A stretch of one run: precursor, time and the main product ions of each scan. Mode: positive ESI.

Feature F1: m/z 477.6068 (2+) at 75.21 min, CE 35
335.3545 | 1.00 / 460.4450 | 0.74 / 334.5615 | 0.63 / 468.7539 | 0.61 / 459.2651 | 0.45 / 461.1158 | 0.39 / 404.1617 | 0.39 / 432.3633 | 0.34 / 362.2453 | 0.32 / 450.3411 | 0.28

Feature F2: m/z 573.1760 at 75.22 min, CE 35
287.1230 | 1.00 / 429.2906 | 0.66 / 457.2751 | 0.23 / 202.9584 | 0.20 / 430.2249 | 0.15 / 555.3306 | 0.15 / 554.2363 | 0.14 / 371.1946 | 0.12 / 564.1539 | 0.07 / 440.4415 | 0.05

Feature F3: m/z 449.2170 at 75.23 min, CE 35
431.3018 | 1.00 / 399.2824 | 0.35 / 371.2632 | 0.12 / 381.2635 | 0.11 / 245.2542 | 0.09 / 329.2861 | 0.08 / 389.2368 | 0.08 / 413.2287 | 0.08 / 287.1997 | 0.07 / 306.3030 | 0.07

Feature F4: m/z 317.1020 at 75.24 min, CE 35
233.0713 | 1.00 / 234.0475 | 0.20 / 231.1514 | 0.10

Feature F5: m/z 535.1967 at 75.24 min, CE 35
517.4498 | 1.00 / 489.1658 | 0.64 / 476.1945 | 0.48 / 491.2083 | 0.41 / 516.7092 | 0.22 / 520.5291 | 0.18 / 492.1138 | 0.18 / 490.4824 | 0.16 / 518.5249 | 0.14 / 343.0894 | 0.13

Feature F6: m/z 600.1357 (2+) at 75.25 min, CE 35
457.0786 | 1.00 / 515.4670 | 0.04

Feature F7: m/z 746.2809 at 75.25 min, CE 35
493.0775 | 1.00 / 728.3755 | 0.96 / 727.3695 | 0.91 / 602.6136 | 0.59 / 593.5659 | 0.45 / 724.7136 | 0.42 / 503.3912 | 0.40 / 699.1873 | 0.39 / 517.2751 | 0.39 / 230.8653 | 0.38

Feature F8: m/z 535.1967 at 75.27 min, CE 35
491.2267 | 1.00 / 476.3560 | 0.68 / 517.2693 | 0.59 / 489.1210 | 0.53 / 520.2244 | 0.23 / 492.2424 | 0.13 / 373.0526 | 0.13 / 341.1196 | 0.11 / 516.2350 | 0.10 / 475.3605 | 0.07

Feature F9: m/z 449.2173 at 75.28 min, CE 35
431.3246 | 1.00 / 399.2973 | 0.46 / 329.3127 | 0.12 / 371.1801 | 0.12 / 287.1257 | 0.11 / 306.2365 | 0.10 / 381.2762 | 0.10 / 245.2606 | 0.08 / 389.2545 | 0.07 / 339.2225 | 0.05

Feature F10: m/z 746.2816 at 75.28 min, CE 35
727.8535 | 1.00 / 435.4984 | 0.68 / 607.3339 | 0.48 / 641.1414 | 0.42 / 493.2488 | 0.41 / 504.8997 | 0.41 / 547.2415 | 0.34 / 316.2276 | 0.33 / 667.7391 | 0.31 / 503.4698 | 0.30

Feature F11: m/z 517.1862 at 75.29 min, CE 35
323.2124 | 1.00 / 485.2735 | 0.74 / 177.0354 | 0.45 / 291.1221 | 0.27 / 355.1456 | 0.18 / 198.9203 | 0.04 / 498.7851 | 0.04

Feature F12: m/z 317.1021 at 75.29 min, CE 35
233.0335 | 1.00 / 234.0635 | 0.25 / 232.2022 | 0.15 / 231.0728 | 0.10

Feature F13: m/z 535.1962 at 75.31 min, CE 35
491.1898 | 1.00 / 489.1763 | 0.67 / 476.2819 | 0.60 / 517.3366 | 0.47 / 373.1729 | 0.35 / 520.1999 | 0.29 / 492.2534 | 0.16 / 341.1396 | 0.12 / 490.0840 | 0.11 / 177.0515 | 0.11

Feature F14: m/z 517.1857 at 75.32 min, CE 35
323.2680 | 1.00 / 485.2885 | 0.85 / 177.0650 | 0.64 / 291.2166 | 0.50 / 355.1116 | 0.17 / 295.0402 | 0.09 / 271.3071 | 0.07 / 373.8608 | 0.05 / 259.0779 | 0.04 / 199.0681 | 0.04

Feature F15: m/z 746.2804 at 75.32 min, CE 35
727.2221 | 1.00 / 602.2061 | 0.80 / 590.7698 | 0.63 / 624.9984 | 0.62 / 599.3712 | 0.42 / 323.2719 | 0.40 / 680.1883 | 0.38 / 711.4813 | 0.37 / 728.3353 | 0.37 / 619.2362 | 0.37

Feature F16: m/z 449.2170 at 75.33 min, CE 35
431.3187 | 1.00 / 399.2832 | 0.42 / 287.1917 | 0.13 / 245.2162 | 0.12 / 371.3073 | 0.12 / 329.3448 | 0.10 / 381.3531 | 0.10 / 389.2846 | 0.08 / 306.2958 | 0.08 / 413.2583 | 0.06

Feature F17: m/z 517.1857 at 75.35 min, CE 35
485.2208 | 1.00 / 323.1622 | 0.81 / 177.0424 | 0.71 / 291.2089 | 0.36 / 355.1248 | 0.10 / 499.3118 | 0.04 / 160.8952 | 0.04 / 393.3039 | 0.04

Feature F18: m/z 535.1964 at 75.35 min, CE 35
492.2000 | 1.00 / 518.3621 | 0.85 / 477.2684 | 0.56 / 490.1912 | 0.53 / 373.1282 | 0.39 / 517.3682 | 0.38 / 475.5612 | 0.36 / 374.1873 | 0.32 / 521.1357 | 0.30 / 177.1108 | 0.29

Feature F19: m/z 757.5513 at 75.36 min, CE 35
738.5027 | 1.00 / 739.5229 | 0.91 / 685.4585 | 0.76 / 622.8393 | 0.27 / 358.9243 | 0.26 / 719.9103 | 0.24 / 521.2742 | 0.23 / 696.9149 | 0.23 / 567.7370 | 0.22 / 586.5446 | 0.19

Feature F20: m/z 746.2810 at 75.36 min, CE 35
728.5823 | 1.00 / 701.5864 | 0.77 / 536.3445 | 0.54 / 534.5984 | 0.47 / 729.6010 | 0.44 / 649.3477 | 0.36 / 331.3923 | 0.33 / 553.1559 | 0.29 / 718.0632 | 0.29 / 655.6320 | 0.28

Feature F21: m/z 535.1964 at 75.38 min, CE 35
492.2255 | 1.00 / 490.2176 | 0.93 / 477.2720 | 0.88 / 374.1025 | 0.74 / 518.3117 | 0.64 / 491.1982 | 0.48 / 164.0009 | 0.40 / 177.0537 | 0.39 / 393.2993 | 0.34 / 513.6588 | 0.29

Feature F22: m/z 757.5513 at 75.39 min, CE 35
739.4623 | 1.00 / 501.2232 | 0.93 / 725.3182 | 0.89 / 695.5229 | 0.85 / 497.5034 | 0.74 / 629.3216 | 0.63 / 614.5544 | 0.59 / 687.9767 | 0.57 / 699.4442 | 0.52 / 680.5712 | 0.50

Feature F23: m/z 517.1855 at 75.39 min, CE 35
486.3392 | 1.00 / 323.0958 | 0.74 / 324.1945 | 0.67 / 177.0078 | 0.66 / 500.3290 | 0.38 / 292.1990 | 0.29 / 184.0626 | 0.28 / 291.2574 | 0.25 / 177.9948 | 0.24 / 485.2552 | 0.15

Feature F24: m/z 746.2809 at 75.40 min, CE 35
729.2189 | 1.00 / 690.6895 | 0.63 / 650.9660 | 0.45 / 360.2430 | 0.31 / 685.6013 | 0.31 / 436.4703 | 0.31 / 600.5181 | 0.27 / 417.1305 | 0.24 / 535.9962 | 0.24 / 597.4409 | 0.21

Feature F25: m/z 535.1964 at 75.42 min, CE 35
374.0645 | 1.00 / 372.9974 | 0.97 / 490.1664 | 0.77 / 518.2715 | 0.76 / 477.1290 | 0.68 / 162.9592 | 0.62 / 476.3398 | 0.57 / 489.1531 | 0.55 / 492.0838 | 0.53 / 177.9615 | 0.52

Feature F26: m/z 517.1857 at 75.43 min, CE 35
486.3385 | 1.00 / 323.1384 | 0.79 / 184.0100 | 0.68 / 177.0498 | 0.57 / 324.2294 | 0.50 / 291.1172 | 0.34 / 500.5754 | 0.32 / 485.2513 | 0.28 / 292.2038 | 0.28 / 499.9324 | 0.18

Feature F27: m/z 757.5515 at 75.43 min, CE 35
739.4769 | 1.00 / 641.7134 | 0.42 / 692.1986 | 0.28 / 703.5474 | 0.23 / 304.1154 | 0.18 / 697.7254 | 0.18 / 740.5228 | 0.17 / 690.7583 | 0.15 / 501.3980 | 0.15 / 510.5380 | 0.15

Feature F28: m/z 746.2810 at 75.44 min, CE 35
728.8948 | 1.00 / 728.1901 | 0.71 / 730.7565 | 0.69 / 590.6089 | 0.59 / 729.6696 | 0.48 / 675.7410 | 0.39 / 484.3151 | 0.34 / 715.5642 | 0.33 / 345.3126 | 0.32 / 489.4849 | 0.30

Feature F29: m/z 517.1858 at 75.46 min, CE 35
184.0386 | 1.00 / 486.3726 | 0.93 / 323.1044 | 0.77 / 177.0184 | 0.72 / 500.3998 | 0.71 / 324.2406 | 0.61 / 291.1229 | 0.46 / 485.3524 | 0.41 / 178.0465 | 0.28 / 292.1808 | 0.26

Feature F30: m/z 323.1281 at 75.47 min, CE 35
291.1028 | 1.00 / 295.1962 | 0.12 / 161.0517 | 0.10 / 247.1528 | 0.05 / 277.1988 | 0.05 / 199.1255 | 0.04

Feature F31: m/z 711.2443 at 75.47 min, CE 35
291.2186 | 1.00 / 323.2219 | 0.63 / 517.1450 | 0.51 / 231.1308 | 0.10 / 355.2358 | 0.07 / 693.2520 | 0.06 / 485.1188 | 0.05 / 692.2744 | 0.05 / 259.0238 | 0.05 / 687.2567 | 0.04

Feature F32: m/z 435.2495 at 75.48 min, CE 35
403.3462 | 1.00 / 417.2954 | 0.13 / 254.2189 | 0.10 / 306.2639 | 0.08 / 386.3225 | 0.05 / 348.2661 | 0.05 / 390.2911 | 0.05 / 365.2249 | 0.04 / 339.2429 | 0.04 / 418.2255 | 0.04

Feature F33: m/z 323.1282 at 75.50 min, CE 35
291.1447 | 1.00 / 295.1790 | 0.13 / 161.0255 | 0.11 / 247.1514 | 0.06 / 277.2181 | 0.05 / 199.0549 | 0.03

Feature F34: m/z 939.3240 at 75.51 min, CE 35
838.6735 | 1.00 / 612.6882 | 0.90 / 776.9520 | 0.90 / 754.1525 | 0.84 / 921.8478 | 0.77 / 876.5935 | 0.65 / 515.3087 | 0.64 / 765.4836 | 0.64 / 814.8211 | 0.58 / 791.5366 | 0.58

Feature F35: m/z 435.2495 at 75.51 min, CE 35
403.2717 | 1.00 / 417.2727 | 0.14 / 306.2691 | 0.08 / 254.2365 | 0.06 / 386.2542 | 0.06 / 390.3660 | 0.06 / 339.2643 | 0.05 / 418.3358 | 0.04 / 375.3343 | 0.04 / 348.2803 | 0.04

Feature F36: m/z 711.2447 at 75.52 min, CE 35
291.2211 | 1.00 / 517.1885 | 0.53 / 323.1762 | 0.49 / 355.1192 | 0.14 / 692.9223 | 0.14 / 485.2139 | 0.12 / 516.5222 | 0.10 / 555.1968 | 0.05 / 679.2962 | 0.04 / 231.1588 | 0.04

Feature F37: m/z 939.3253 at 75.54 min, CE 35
894.6495 | 1.00 / 469.4038 | 0.85 / 863.6379 | 0.78 / 718.5021 | 0.75 / 921.6330 | 0.71 / 809.4020 | 0.65 / 611.3461 | 0.60 / 758.8685 | 0.60 / 920.0872 | 0.50 / 580.3381 | 0.50

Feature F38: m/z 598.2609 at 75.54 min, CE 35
566.3073 | 1.00 / 523.3661 | 0.18 / 491.3376 | 0.16 / 463.2141 | 0.15 / 437.2611 | 0.13 / 548.3328 | 0.12 / 386.3121 | 0.11 / 398.1093 | 0.08 / 404.2969 | 0.06 / 446.3383 | 0.05

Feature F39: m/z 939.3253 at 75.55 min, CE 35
635.4714 | 1.00 / 904.8942 | 0.99 / 921.1192 | 0.85 / 582.3599 | 0.71 / 630.8641 | 0.63 / 652.6795 | 0.57 / 766.3311 | 0.56 / 865.2427 | 0.56 / 735.2041 | 0.53 / 735.9902 | 0.52

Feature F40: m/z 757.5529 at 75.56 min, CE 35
740.4774 | 1.00 / 497.4759 | 0.58 / 601.4622 | 0.48 / 501.2715 | 0.41 / 327.1686 | 0.40 / 503.3250 | 0.35 / 479.3667 | 0.32 / 517.3590 | 0.31 / 729.5961 | 0.31 / 713.1676 | 0.30

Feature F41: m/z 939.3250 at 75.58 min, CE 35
776.4333 | 1.00 / 876.6713 | 0.83 / 920.7794 | 0.83 / 894.7433 | 0.82 / 678.4194 | 0.66 / 922.1339 | 0.61 / 779.6929 | 0.55 / 603.4308 | 0.52 / 749.6710 | 0.50 / 809.6970 | 0.50

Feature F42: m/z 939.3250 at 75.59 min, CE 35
809.6422 | 1.00 / 773.1450 | 0.64 / 792.0366 | 0.62 / 925.2167 | 0.54 / 922.8362 | 0.50 / 486.2580 | 0.46 / 532.5186 | 0.46 / 617.3281 | 0.43 / 896.5644 | 0.42 / 792.6535 | 0.38

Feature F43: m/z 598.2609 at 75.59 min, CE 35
566.3010 | 1.00 / 523.4085 | 0.14 / 491.2378 | 0.14 / 463.3824 | 0.13 / 437.2045 | 0.13 / 548.3497 | 0.12 / 386.3118 | 0.10 / 414.2234 | 0.07 / 404.2436 | 0.06 / 430.1509 | 0.06

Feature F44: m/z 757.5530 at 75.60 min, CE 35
740.2755 | 1.00 / 502.5377 | 0.89 / 501.4785 | 0.73 / 589.4966 | 0.37 / 479.4658 | 0.35 / 484.1957 | 0.27 / 727.9789 | 0.21 / 685.5092 | 0.19 / 413.4087 | 0.19 / 617.5882 | 0.18

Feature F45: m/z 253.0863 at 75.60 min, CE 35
150.9947 | 1.00 / 238.1289 | 0.17 / 128.9276 | 0.15 / 225.0886 | 0.15 / 235.1983 | 0.12 / 197.1163 | 0.07 / 217.2615 | 0.03 / 152.0052 | 0.03

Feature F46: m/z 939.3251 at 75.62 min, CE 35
895.8727 | 1.00 / 828.6067 | 0.31 / 599.5595 | 0.29 / 768.5121 | 0.27 / 645.4213 | 0.27 / 538.8062 | 0.25 / 417.9782 | 0.23 / 810.4758 | 0.23 / 776.1198 | 0.21 / 800.8195 | 0.19

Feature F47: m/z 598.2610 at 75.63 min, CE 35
566.3076 | 1.00 / 491.2567 | 0.16 / 523.4167 | 0.14 / 463.2357 | 0.11 / 386.3074 | 0.10 / 548.3760 | 0.10 / 437.2984 | 0.09 / 404.2797 | 0.08 / 430.2776 | 0.07 / 355.1637 | 0.05

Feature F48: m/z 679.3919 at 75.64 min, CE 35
661.3456 | 1.00 / 465.3476 | 0.85 / 656.6701 | 0.30 / 271.0238 | 0.29 / 580.4240 | 0.26 / 548.2625 | 0.26 / 488.8841 | 0.26 / 623.6532 | 0.24 / 561.2755 | 0.23 / 626.3369 | 0.23

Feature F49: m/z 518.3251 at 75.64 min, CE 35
183.9996 | 1.00 / 500.4078 | 0.67 / 486.3500 | 0.07 / 324.2310 | 0.05

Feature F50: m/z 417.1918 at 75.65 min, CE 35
399.2047 | 1.00 / 333.2040 | 0.69 / 241.2113 | 0.48 / 329.3341 | 0.42 / 319.1869 | 0.40 / 389.2743 | 0.40 / 227.1777 | 0.38 / 357.3327 | 0.33 / 203.1013 | 0.32 / 400.2886 | 0.31

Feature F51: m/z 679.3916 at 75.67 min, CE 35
661.1713 | 1.00 / 465.3071 | 0.74 / 531.4643 | 0.42 / 615.7585 | 0.27 / 550.3807 | 0.25 / 628.5833 | 0.21 / 617.6503 | 0.19 / 400.3333 | 0.16 / 576.6677 | 0.14 / 579.4341 | 0.14

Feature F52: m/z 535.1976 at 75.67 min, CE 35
517.4017 | 1.00 / 373.0125 | 0.78 / 491.2886 | 0.55 / 476.1343 | 0.45 / 489.2817 | 0.42 / 470.7834 | 0.34 / 162.9479 | 0.32 / 176.9353 | 0.27 / 342.1953 | 0.25 / 353.1412 | 0.20

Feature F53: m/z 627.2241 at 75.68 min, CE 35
351.1876 | 1.00 / 489.1083 | 0.43 / 609.3392 | 0.16 / 365.2243 | 0.07 / 488.1925 | 0.06 / 591.1918 | 0.06 / 551.1891 | 0.06 / 608.5450 | 0.05 / 485.2676 | 0.05 / 598.2828 | 0.05

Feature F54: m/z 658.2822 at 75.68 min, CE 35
583.1463 | 1.00 / 396.0607 | 0.10 / 321.1207 | 0.07 / 640.2763 | 0.07 / 639.5639 | 0.04 / 245.1481 | 0.03

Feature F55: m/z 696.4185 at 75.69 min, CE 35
636.4730 | 1.00 / 637.6243 | 0.24 / 608.4396 | 0.17 / 434.2108 | 0.12 / 661.3228 | 0.07 / 622.4462 | 0.06 / 591.7569 | 0.05 / 652.4503 | 0.05 / 646.7735 | 0.05 / 621.5169 | 0.04

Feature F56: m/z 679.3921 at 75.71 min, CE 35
465.2592 | 1.00 / 661.3354 | 0.78 / 660.3565 | 0.38 / 532.2894 | 0.32 / 605.4576 | 0.22 / 548.5115 | 0.19 / 550.2788 | 0.19 / 597.9286 | 0.15 / 549.4527 | 0.14 / 564.4417 | 0.14

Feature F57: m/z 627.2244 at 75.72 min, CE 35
351.1518 | 1.00 / 488.9731 | 0.38 / 609.2090 | 0.17 / 365.2199 | 0.09 / 608.2592 | 0.06 / 471.3384 | 0.06 / 551.2174 | 0.06 / 591.3383 | 0.06 / 299.2650 | 0.04 / 463.4261 | 0.03

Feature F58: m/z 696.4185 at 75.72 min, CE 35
636.4837 | 1.00 / 637.5535 | 0.27 / 608.5541 | 0.12 / 678.6055 | 0.11 / 661.4288 | 0.09 / 677.4664 | 0.09 / 481.1812 | 0.09 / 516.7271 | 0.08 / 434.2271 | 0.07 / 664.4487 | 0.06

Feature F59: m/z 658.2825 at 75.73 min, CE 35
583.2846 | 1.00 / 396.1542 | 0.15 / 321.0755 | 0.10 / 582.5158 | 0.08 / 639.7812 | 0.08 / 245.2752 | 0.04

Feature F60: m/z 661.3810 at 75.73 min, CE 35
481.3748 | 1.00 / 445.3303 | 0.59 / 463.3102 | 0.45 / 337.2950 | 0.42 / 371.3717 | 0.26 / 499.3321 | 0.17 / 353.3544 | 0.17 / 421.3903 | 0.13 / 389.3825 | 0.13 / 643.2540 | 0.12

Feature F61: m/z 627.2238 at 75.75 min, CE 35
351.1379 | 1.00 / 489.0170 | 0.33 / 608.6462 | 0.11 / 365.1342 | 0.09 / 609.4247 | 0.07 / 551.1481 | 0.06 / 299.1851 | 0.05 / 591.3860 | 0.04 / 471.2130 | 0.03

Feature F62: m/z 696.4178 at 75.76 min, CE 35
636.5133 | 1.00 / 637.5473 | 0.11 / 677.6255 | 0.09 / 608.5425 | 0.08 / 520.2864 | 0.05 / 355.4310 | 0.05 / 661.3271 | 0.05 / 481.2625 | 0.04 / 499.5604 | 0.04 / 478.4589 | 0.04

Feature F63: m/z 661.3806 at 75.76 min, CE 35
481.3990 | 1.00 / 463.3718 | 0.90 / 445.3829 | 0.88 / 337.3163 | 0.70 / 353.3875 | 0.22 / 499.3336 | 0.21 / 371.3928 | 0.20 / 643.1830 | 0.18 / 427.4058 | 0.17 / 389.3801 | 0.14

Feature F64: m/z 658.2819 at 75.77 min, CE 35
583.2446 | 1.00 / 396.0509 | 0.13 / 582.6204 | 0.09 / 321.0084 | 0.08 / 639.8740 | 0.06

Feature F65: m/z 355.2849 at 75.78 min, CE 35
337.3235 | 1.00 / 263.1878 | 0.61 / 313.2444 | 0.21 / 314.0451 | 0.19 / 265.3196 | 0.09 / 281.1968 | 0.08 / 332.2153 | 0.07 / 267.0552 | 0.05 / 135.0889 | 0.04 / 163.1465 | 0.04

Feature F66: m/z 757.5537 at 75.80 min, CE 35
739.5421 | 1.00 / 698.5043 | 0.73 / 743.8362 | 0.54 / 501.2399 | 0.46 / 576.3550 | 0.34 / 585.5810 | 0.34 / 636.0629 | 0.32 / 255.2545 | 0.31 / 667.3636 | 0.25 / 637.5987 | 0.24

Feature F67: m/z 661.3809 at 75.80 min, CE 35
481.2906 | 1.00 / 445.3510 | 0.54 / 337.3735 | 0.50 / 463.3441 | 0.48 / 371.3117 | 0.23 / 353.4026 | 0.17 / 643.2893 | 0.16 / 499.3286 | 0.16 / 421.4472 | 0.15 / 427.3425 | 0.12

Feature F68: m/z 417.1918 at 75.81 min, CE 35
333.1567 | 1.00 / 399.2514 | 0.92 / 357.2548 | 0.58 / 241.0574 | 0.47 / 245.1819 | 0.45 / 389.2650 | 0.45 / 329.3236 | 0.39 / 203.1104 | 0.37 / 227.1051 | 0.35 / 319.1699 | 0.33

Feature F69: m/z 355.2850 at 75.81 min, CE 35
337.2586 | 1.00 / 263.2399 | 0.69 / 245.2775 | 0.31 / 281.1813 | 0.09 / 314.3621 | 0.09 / 331.0957 | 0.08 / 331.9934 | 0.07 / 149.1128 | 0.05 / 163.0881 | 0.05 / 247.2145 | 0.04

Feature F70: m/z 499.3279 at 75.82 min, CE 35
337.3685 | 1.00 / 481.4405 | 0.63 / 463.3664 | 0.43 / 445.4673 | 0.38 / 371.3630 | 0.22 / 263.2303 | 0.20 / 353.4227 | 0.17 / 245.1839 | 0.16 / 427.4605 | 0.11 / 407.2982 | 0.10

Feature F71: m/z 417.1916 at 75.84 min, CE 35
399.2902 | 1.00 / 333.2136 | 0.98 / 357.2648 | 0.57 / 241.1895 | 0.57 / 329.2941 | 0.47 / 389.2415 | 0.45 / 245.1952 | 0.45 / 203.1162 | 0.44 / 227.1522 | 0.41 / 213.1793 | 0.38

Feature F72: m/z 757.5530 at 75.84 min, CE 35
739.0423 | 1.00 / 497.3942 | 0.84 / 627.6389 | 0.81 / 501.3489 | 0.65 / 741.1200 | 0.63 / 480.5197 | 0.60 / 720.9528 | 0.60 / 739.7431 | 0.54 / 526.5211 | 0.51 / 607.2855 | 0.45

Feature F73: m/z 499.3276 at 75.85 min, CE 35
337.3619 | 1.00 / 481.2857 | 0.50 / 445.4532 | 0.34 / 463.3454 | 0.31 / 371.4384 | 0.19 / 407.3590 | 0.14 / 389.3363 | 0.12 / 263.2455 | 0.12 / 353.3683 | 0.11 / 379.4026 | 0.08

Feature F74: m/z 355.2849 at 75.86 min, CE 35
337.3361 | 1.00 / 263.2519 | 0.72 / 314.0770 | 0.28 / 245.2797 | 0.28 / 313.1939 | 0.17 / 331.7401 | 0.16 / 265.3207 | 0.08 / 281.1589 | 0.08 / 332.4129 | 0.05 / 319.3922 | 0.04

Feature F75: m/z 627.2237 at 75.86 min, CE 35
351.1501 | 1.00 / 352.1597 | 0.94 / 610.1490 | 0.37 / 490.0646 | 0.32 / 489.2280 | 0.28 / 553.2980 | 0.28 / 609.3878 | 0.13 / 472.2897 | 0.13 / 471.5065 | 0.11 / 366.2291 | 0.11

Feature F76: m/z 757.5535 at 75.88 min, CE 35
738.4984 | 1.00 / 501.5629 | 0.91 / 739.5495 | 0.66 / 568.3661 | 0.37 / 519.4413 | 0.37 / 619.3643 | 0.33 / 657.1276 | 0.32 / 627.5762 | 0.28 / 331.2764 | 0.26 / 497.5498 | 0.26

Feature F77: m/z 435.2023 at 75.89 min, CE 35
417.2645 | 1.00 / 309.2072 | 0.57 / 403.4156 | 0.20 / 265.0823 | 0.15 / 245.2403 | 0.15 / 416.6570 | 0.15 / 293.2018 | 0.14 / 399.1805 | 0.13 / 205.1225 | 0.12 / 418.3965 | 0.12

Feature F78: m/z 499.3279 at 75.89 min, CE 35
337.3142 | 1.00 / 481.3516 | 0.53 / 445.3178 | 0.46 / 463.2654 | 0.29 / 371.3828 | 0.22 / 245.1587 | 0.20 / 353.3584 | 0.17 / 263.2204 | 0.13 / 305.2314 | 0.09 / 389.3546 | 0.09

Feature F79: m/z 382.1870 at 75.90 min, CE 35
363.4124 | 1.00 / 364.4041 | 0.76 / 265.0360 | 0.63 / 204.9312 | 0.12 / 250.9789 | 0.09 / 329.2216 | 0.08 / 309.9288 | 0.07 / 345.8998 | 0.06 / 278.0436 | 0.04 / 347.3253 | 0.04

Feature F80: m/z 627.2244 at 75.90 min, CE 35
351.3808 | 1.00 / 352.2738 | 0.81 / 490.1199 | 0.49 / 610.2121 | 0.43 / 553.2421 | 0.35 / 489.1686 | 0.34 / 609.5079 | 0.22 / 552.4567 | 0.18 / 365.1582 | 0.13 / 507.1229 | 0.10

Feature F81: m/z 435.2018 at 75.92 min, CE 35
417.2165 | 1.00 / 309.1945 | 0.39 / 293.0958 | 0.13 / 205.1544 | 0.12 / 389.2356 | 0.10 / 347.2531 | 0.10 / 418.2950 | 0.10 / 245.2169 | 0.09 / 399.4091 | 0.09 / 259.2578 | 0.09

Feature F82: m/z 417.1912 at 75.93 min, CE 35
399.2614 | 1.00 / 333.1425 | 0.87 / 357.2203 | 0.72 / 245.1044 | 0.66 / 329.2304 | 0.60 / 241.1003 | 0.59 / 389.2371 | 0.47 / 227.1575 | 0.45 / 203.1373 | 0.35 / 400.3752 | 0.34

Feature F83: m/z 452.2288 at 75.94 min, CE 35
434.1913 | 1.00 / 433.2159 | 0.74 / 377.3457 | 0.63 / 325.3921 | 0.58 / 435.0241 | 0.48 / 366.1859 | 0.46 / 424.2363 | 0.41 / 239.2678 | 0.40 / 246.2443 | 0.32 / 291.3262 | 0.32

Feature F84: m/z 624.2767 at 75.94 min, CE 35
549.2299 | 1.00 / 564.3337 | 0.29 / 606.3218 | 0.29 / 592.3923 | 0.06 / 574.2832 | 0.06 / 489.3748 | 0.05 / 531.3445 | 0.05 / 496.2428 | 0.05 / 521.4036 | 0.04

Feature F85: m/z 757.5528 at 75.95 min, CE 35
740.5001 | 1.00 / 517.3981 | 0.60 / 501.5291 | 0.43 / 578.4077 | 0.39 / 739.4219 | 0.35 / 341.1185 | 0.34 / 580.1387 | 0.28 / 497.3311 | 0.28 / 577.4102 | 0.25 / 596.2906 | 0.25

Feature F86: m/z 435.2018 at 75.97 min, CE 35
417.2155 | 1.00 / 309.1268 | 0.55 / 293.0608 | 0.18 / 205.0921 | 0.17 / 245.1505 | 0.15 / 339.2978 | 0.15 / 347.2524 | 0.14 / 389.2748 | 0.11 / 375.2328 | 0.11 / 399.2939 | 0.10

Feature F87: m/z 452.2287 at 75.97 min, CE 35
274.2864 | 1.00 / 435.1689 | 0.42 / 434.0297 | 0.34 / 273.0540 | 0.32 / 276.7073 | 0.29 / 302.1912 | 0.26 / 314.2059 | 0.21 / 161.0809 | 0.16 / 299.1611 | 0.16 / 212.0198 | 0.15

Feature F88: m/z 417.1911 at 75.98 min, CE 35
333.1649 | 1.00 / 399.2586 | 0.89 / 357.1797 | 0.69 / 329.2007 | 0.67 / 245.1359 | 0.62 / 241.1223 | 0.52 / 389.2499 | 0.50 / 227.1120 | 0.37 / 213.1286 | 0.34 / 203.0589 | 0.34

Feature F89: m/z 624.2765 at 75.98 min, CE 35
549.2148 | 1.00 / 606.2443 | 0.30 / 564.3574 | 0.28 / 574.2692 | 0.06 / 531.2913 | 0.06 / 592.3849 | 0.06 / 489.2958 | 0.05 / 496.3234 | 0.05 / 397.1293 | 0.05

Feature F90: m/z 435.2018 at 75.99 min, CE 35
417.2580 | 1.00 / 309.1226 | 0.67 / 418.3601 | 0.49 / 205.0847 | 0.29 / 293.1881 | 0.23 / 245.1671 | 0.23 / 389.3059 | 0.22 / 339.2888 | 0.21 / 347.1806 | 0.19 / 375.2040 | 0.14

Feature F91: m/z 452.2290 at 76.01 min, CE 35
274.1470 | 1.00 / 424.4258 | 0.98 / 417.2030 | 0.75 / 311.3045 | 0.55 / 320.2126 | 0.54 / 420.3271 | 0.45 / 406.0894 | 0.31 / 272.3137 | 0.27 / 273.2824 | 0.27 / 347.0974 | 0.25

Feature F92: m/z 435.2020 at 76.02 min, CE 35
417.2368 | 1.00 / 309.0942 | 0.63 / 418.3206 | 0.34 / 293.1771 | 0.24 / 347.2715 | 0.21 / 339.3470 | 0.20 / 245.2022 | 0.19 / 205.0919 | 0.18 / 259.2549 | 0.17 / 375.2772 | 0.16

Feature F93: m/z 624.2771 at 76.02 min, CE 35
549.2335 | 1.00 / 606.3099 | 0.36 / 564.3189 | 0.27 / 574.4279 | 0.06 / 531.1879 | 0.06 / 592.4079 | 0.05 / 489.3085 | 0.05 / 521.3173 | 0.04 / 397.1401 | 0.04 / 596.4062 | 0.03

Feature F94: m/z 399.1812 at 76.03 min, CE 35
241.1156 | 1.00 / 381.3040 | 0.53 / 223.0757 | 0.50 / 311.2401 | 0.43 / 209.1273 | 0.34 / 353.2408 | 0.32 / 227.2154 | 0.28 / 337.2665 | 0.27 / 339.2031 | 0.24 / 181.0992 | 0.23

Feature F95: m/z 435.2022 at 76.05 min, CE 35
417.2302 | 1.00 / 309.1077 | 0.70 / 418.2734 | 0.28 / 347.1820 | 0.28 / 205.0975 | 0.27 / 293.1429 | 0.24 / 339.2169 | 0.24 / 389.1967 | 0.23 / 375.3147 | 0.17 / 259.2368 | 0.16

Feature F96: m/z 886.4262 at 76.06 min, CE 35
668.4867 | 1.00 / 618.4421 | 0.59 / 287.1216 | 0.52 / 868.6199 | 0.49 / 796.5406 | 0.46 / 838.6118 | 0.44 / 825.2800 | 0.37 / 635.5452 | 0.37 / 725.9300 | 0.34 / 772.3508 | 0.34

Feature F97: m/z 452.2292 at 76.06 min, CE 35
435.9762 | 1.00 / 418.2180 | 0.69 / 435.1783 | 0.32 / 417.0368 | 0.16 / 311.2481 | 0.07 / 320.2549 | 0.07 / 356.3581 | 0.03 / 439.3465 | 0.03

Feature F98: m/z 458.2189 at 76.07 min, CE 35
286.2308 | 1.00 / 360.1709 | 0.17 / 398.2633 | 0.13 / 416.2653 | 0.04 / 440.3858 | 0.04 / 370.2916 | 0.04 / 188.0900 | 0.03 / 430.3441 | 0.03

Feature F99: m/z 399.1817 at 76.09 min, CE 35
241.1823 | 1.00 / 381.1730 | 0.62 / 223.0944 | 0.44 / 353.1719 | 0.35 / 311.2961 | 0.34 / 339.2488 | 0.25 / 209.1573 | 0.25 / 337.3129 | 0.24 / 227.1425 | 0.23 / 167.0748 | 0.17

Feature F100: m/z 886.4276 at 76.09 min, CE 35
859.1617 | 1.00 / 720.6824 | 0.98 / 342.2698 | 0.98 / 633.4982 | 0.94 / 777.4774 | 0.82 / 623.5273 | 0.79 / 849.8171 | 0.77 / 437.3995 | 0.72 / 503.5266 | 0.72 / 695.8312 | 0.72

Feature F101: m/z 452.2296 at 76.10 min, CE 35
435.9319 | 1.00 / 435.0327 | 0.42 / 418.2655 | 0.36 / 417.3983 | 0.11

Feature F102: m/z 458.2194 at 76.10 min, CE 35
286.2136 | 1.00 / 360.1460 | 0.18 / 398.2597 | 0.13 / 440.3310 | 0.04 / 416.2729 | 0.04 / 370.3324 | 0.04 / 430.2775 | 0.03

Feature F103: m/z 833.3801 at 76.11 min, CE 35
815.4057 | 1.00 / 773.4584 | 0.65 / 603.5254 | 0.37 / 657.4078 | 0.36 / 661.4058 | 0.24 / 805.4584 | 0.21 / 797.4293 | 0.14 / 745.4429 | 0.13 / 735.4935 | 0.11 / 707.4666 | 0.11

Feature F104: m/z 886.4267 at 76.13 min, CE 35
868.5159 | 1.00 / 693.8791 | 0.56 / 743.5417 | 0.56 / 774.4833 | 0.47 / 813.6279 | 0.43 / 281.3364 | 0.36 / 725.6765 | 0.36 / 854.3348 | 0.29

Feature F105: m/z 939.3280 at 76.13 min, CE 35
810.5724 | 1.00 / 758.0616 | 0.92 / 593.6890 | 0.61 / 537.2449 | 0.61 / 777.5659 | 0.48 / 819.3249 | 0.45 / 711.6919 | 0.44 / 514.2377 | 0.44 / 558.4676 | 0.35 / 843.4992 | 0.35

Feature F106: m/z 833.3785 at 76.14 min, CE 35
815.4008 | 1.00 / 773.4343 | 0.72 / 603.4158 | 0.40 / 657.4665 | 0.35 / 661.4706 | 0.26 / 805.5001 | 0.21 / 797.4389 | 0.14 / 705.4178 | 0.14 / 745.3572 | 0.11 / 643.4595 | 0.09

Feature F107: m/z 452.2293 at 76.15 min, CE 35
435.8689 | 1.00 / 418.2030 | 0.41 / 417.3259 | 0.12

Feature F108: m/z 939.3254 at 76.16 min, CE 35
809.2471 | 1.00 / 741.5463 | 0.84 / 555.4622 | 0.78 / 431.8254 | 0.67 / 381.1826 | 0.62 / 921.5854 | 0.62 / 778.3350 | 0.55 / 374.2965 | 0.51 / 920.5497 | 0.51 / 594.4770 | 0.47

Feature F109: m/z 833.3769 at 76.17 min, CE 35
815.3637 | 1.00 / 773.4378 | 0.69 / 603.4510 | 0.37 / 657.4445 | 0.37 / 661.4599 | 0.25 / 805.5386 | 0.19 / 735.3213 | 0.13 / 643.4831 | 0.12 / 745.3768 | 0.12 / 707.4266 | 0.11

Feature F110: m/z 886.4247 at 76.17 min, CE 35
852.4722 | 1.00 / 859.5596 | 0.93 / 869.3306 | 0.89 / 830.5813 | 0.83 / 740.4040 | 0.76 / 714.1333 | 0.69 / 855.0961 | 0.63 / 629.3393 | 0.58 / 739.6817 | 0.58 / 693.8542 | 0.52

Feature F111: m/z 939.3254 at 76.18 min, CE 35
896.5942 | 1.00 / 706.6026 | 0.82 / 265.0287 | 0.70 / 664.4844 | 0.69 / 558.6649 | 0.64 / 921.6263 | 0.56 / 797.1675 | 0.51 / 632.0112 | 0.46 / 774.2432 | 0.44 / 880.9738 | 0.43

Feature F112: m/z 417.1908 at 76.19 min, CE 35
400.2398 | 1.00 / 330.2729 | 0.96 / 358.2841 | 0.89 / 334.1827 | 0.84 / 390.3242 | 0.65 / 246.1646 | 0.60 / 242.1775 | 0.55 / 228.1273 | 0.44 / 333.2835 | 0.37 / 245.1877 | 0.35

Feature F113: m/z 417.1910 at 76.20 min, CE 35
333.2217 | 1.00 / 399.3339 | 0.82 / 241.1658 | 0.68 / 245.1681 | 0.60 / 357.2574 | 0.58 / 329.2776 | 0.52 / 389.2468 | 0.52 / 227.1894 | 0.48 / 203.1177 | 0.48 / 213.1840 | 0.44

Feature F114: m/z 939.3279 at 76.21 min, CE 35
500.2127 | 1.00 / 920.5781 | 0.89 / 763.6894 | 0.46 / 677.3145 | 0.39 / 817.7036 | 0.37 / 912.7482 | 0.34 / 837.5753 | 0.34 / 878.4187 | 0.31 / 859.4360 | 0.27 / 577.3349 | 0.24

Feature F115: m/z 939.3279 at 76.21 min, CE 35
896.5517 | 1.00 / 884.1167 | 0.37 / 613.6189 | 0.32 / 921.0468 | 0.32 / 820.3084 | 0.30 / 822.3972 | 0.29 / 784.7089 | 0.28 / 635.6378 | 0.26 / 892.3710 | 0.25 / 922.7897 | 0.23

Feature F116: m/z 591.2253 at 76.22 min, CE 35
247.0925 | 1.00 / 327.2399 | 0.58 / 202.9922 | 0.22 / 205.0782 | 0.18 / 573.1297 | 0.15 / 189.1329 | 0.10 / 295.2119 | 0.07 / 325.2330 | 0.06 / 175.0943 | 0.04 / 201.1312 | 0.04

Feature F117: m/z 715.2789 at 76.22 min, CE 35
579.5224 | 1.00 / 696.3945 | 0.54 / 498.1588 | 0.51 / 697.5323 | 0.50 / 679.5241 | 0.36 / 326.2378 | 0.30 / 400.3893 | 0.26 / 678.6419 | 0.26 / 274.1713 | 0.23 / 355.1597 | 0.21

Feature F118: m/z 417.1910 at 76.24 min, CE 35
333.2227 | 1.00 / 399.2247 | 0.86 / 241.2010 | 0.60 / 245.2343 | 0.54 / 227.2053 | 0.49 / 357.2570 | 0.48 / 203.1774 | 0.46 / 389.2484 | 0.45 / 329.3214 | 0.41 / 319.2238 | 0.34

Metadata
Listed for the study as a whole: Petroselinum crispum, blank sample
Mass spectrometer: LTQ-FT (Thermo Fisher Scientific)
Sample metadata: treatment: cultivation shelf grown, 34S labeled; cultivar: Paramount; tissue: root; organism: Petroselinum crispum
Data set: LC-MS analysis of parsley
